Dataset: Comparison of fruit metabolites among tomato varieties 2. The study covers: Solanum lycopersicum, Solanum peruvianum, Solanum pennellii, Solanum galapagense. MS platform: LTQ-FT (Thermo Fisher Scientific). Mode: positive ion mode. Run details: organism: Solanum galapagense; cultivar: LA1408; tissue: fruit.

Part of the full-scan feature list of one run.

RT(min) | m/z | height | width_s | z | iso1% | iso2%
44.83 | 376.023 | 6.5e3 | 24 | - | - | -
44.89 | 522.357 | 7.1e4 | 24 | 1 | 24 | -
44.89 | 345.283 | 1.5e4 | 22 | - | - | -
44.89 | 539.623 | 1.3e4 | 13 | - | - | -
44.92 | 522.348 | 1.0e4 | 30 | - | - | -
44.92 | 810.886 | 9.6e3 | 13 | - | - | -
44.92 | 610.217 | 5.8e3 | 13 | - | - | -
44.98 | 787.601 | 1.3e4 | 54 | - | - | -
45.01 | 818.917 | 1.1e4 | 28 | - | - | -
45.01 | 810.937 | 9.0e3 | 65 | - | - | -
45.01 | 1133.745 | 8.4e3 | 15 | - | - | -
45.04 | 784.557 | 3.8e4 | 11 | - | - | -
45.04 | 541.283 | 3.5e4 | 132 | - | - | -
45.04 | 411.252 | 1.6e4 | 17 | - | - | -
45.04 | 382.030 | 1.5e4 | 32 | - | - | -
45.04 | 1139.578 | 5.6e3 | 15 | - | - | -
45.04 | 236.178 | 5.1e3 | 15 | - | - | -
45.07 | 785.609 | 1.3e4 | 50 | - | - | -
45.07 | 539.619 | 1.2e4 | 21 | - | - | -
45.07 | 236.182 | 1.1e4 | 91 | - | - | -
45.07 | 269.809 | 9.7e3 | 9 | - | - | -
45.07 | 726.363 | 8.9e3 | 20 | - | - | -
45.10 | 1120.734 | 1.2e4 | 23 | - | - | -
45.14 | 673.482 | 1.9e4 | 93 | - | - | -
45.20 | 266.233 | 2.0e4 | 28 | - | - | -
45.20 | 249.206 | 1.8e4 | 159 | - | - | -
45.23 | 784.568 | 5.6e4 | 268 | - | - | -
45.23 | 309.998 | 2.5e4 | 91 | - | - | -
45.23 | 279.159 | 2.4e4 | 9 | - | - | -
45.23 | 540.957 | 8.8e3 | 36 | - | - | -
45.23 | 785.622 | 7.4e3 | 35 | - | - | -
45.23 | 611.276 | 6.4e3 | 41 | - | - | -
45.26 | 540.604 | 1.9e4 | 30 | 3 | 72 | -
45.26 | 786.577 | 1.2e4 | 82 | - | - | -
45.26 | 601.426 | 1.1e4 | 23 | - | - | -
45.26 | 756.520 | 1.0e4 | 34 | - | - | -
45.26 | 1139.617 | 8.3e3 | 41 | - | - | -
45.32 | 811.402 | 1.3e4 | 17 | - | - | -
45.32 | 1124.646 | 1.2e4 | 91 | - | - | -
45.32 | 309.993 | 5.1e3 | 12 | - | - | -
45.36 | 379.040 | 8.1e4 | 11 | 1 | 10 | -
45.36 | 236.178 | 4.5e3 | 11 | - | - | -
45.39 | 540.604 | 1.5e4 | 11 | - | - | -
45.39 | 759.557 | 6.4e3 | 13 | - | - | -
45.42 | 359.751 | 1.2e4 | 17 | - | - | -
45.42 | 811.383 | 5.4e3 | 19 | - | - | -
45.45 | 309.994 | 7.7e3 | 26 | - | - | -
45.45 | 609.241 | 7.3e3 | 67 | - | - | -
45.45 | 784.519 | 7.1e3 | 70 | - | - | -
45.48 | 784.617 | 1.9e4 | 75 | - | - | -
45.48 | 634.455 | 1.0e4 | 15 | - | - | -
45.48 | 540.623 | 7.1e3 | 39 | - | - | -
45.48 | 758.588 | 5.8e3 | 9 | - | - | -
45.51 | 469.347 | 6.6e3 | 9 | - | - | -
45.54 | 1392.865 | 1.2e4 | 32 | - | - | -
45.54 | 1102.668 | 7.2e3 | 13 | - | - | -
45.54 | 609.140 | 5.8e3 | 22 | - | - | -
45.60 | 308.001 | 2.6e4 | 24 | - | - | -
45.60 | 327.272 | 1.5e4 | 22 | - | - | -
45.60 | 540.939 | 1.3e4 | 58 | - | - | -
45.60 | 469.348 | 8.0e3 | 15 | - | - | -
45.64 | 784.556 | 3.8e4 | 11 | - | - | -
45.64 | 784.604 | 3.3e4 | 271 | - | - | -
45.70 | 381.036 | 2.8e4 | 51 | - | - | -
45.73 | 310.311 | 2.4e4 | 13 | - | - | -
45.73 | 810.382 | 9.9e3 | 28 | - | - | -
45.73 | 610.295 | 9.9e3 | 11 | - | - | -
45.73 | 239.212 | 8.3e3 | 21 | - | - | -
45.76 | 785.572 | 3.9e4 | 149 | - | - | -
45.76 | 1254.538 | 1.2e4 | 11 | - | - | -
45.76 | 311.995 | 9.6e3 | 56 | - | - | -
45.76 | 785.621 | 8.2e3 | 15 | - | - | -
45.76 | 376.050 | 7.2e3 | 37 | - | - | -
45.76 | 380.043 | 6.7e3 | 17 | - | - | -
45.79 | 382.030 | 1.8e4 | 50 | - | - | -
45.79 | 590.428 | 1.0e4 | 15 | - | - | -
45.82 | 269.813 | 9.8e3 | 15 | - | - | -
45.82 | 1392.879 | 8.4e3 | 7 | - | - | -
45.88 | 818.416 | 1.4e4 | 35 | - | - | -
45.91 | 786.597 | 6.1e4 | 240 | - | - | -
45.91 | 546.401 | 2.0e4 | 20 | - | - | -
45.91 | 1118.687 | 5.4e3 | 11 | - | - | -
45.94 | 540.604 | 1.5e4 | 35 | - | - | -
45.94 | 143.118 | 9.2e3 | 18 | - | - | -
45.94 | 1139.616 | 8.5e3 | 47 | - | - | -
45.94 | 236.186 | 8.4e3 | 28 | - | - | -
45.94 | 1132.743 | 8.2e3 | 18 | - | - | -
45.94 | 610.213 | 5.1e3 | 11 | - | - | -
45.98 | 236.177 | 5.4e3 | 16 | - | - | -
46.01 | 469.347 | 6.9e3 | 15 | - | - | -
46.04 | 468.421 | 1.3e4 | 11 | - | - | -
46.04 | 1495.759 | 1.0e4 | 15 | - | - | -
46.07 | 502.375 | 1.7e4 | 15 | - | - | -
46.07 | 611.275 | 7.0e3 | 33 | - | - | -
46.07 | 376.023 | 4.7e3 | 15 | - | - | -
46.13 | 539.617 | 1.5e4 | 29 | - | - | -
46.13 | 730.542 | 1.5e4 | 110 | - | - | -
46.16 | 609.311 | 7.5e3 | 82 | - | - | -
46.16 | 610.305 | 5.7e3 | 22 | - | - | -
46.19 | 458.349 | 1.7e4 | 18 | - | - | -
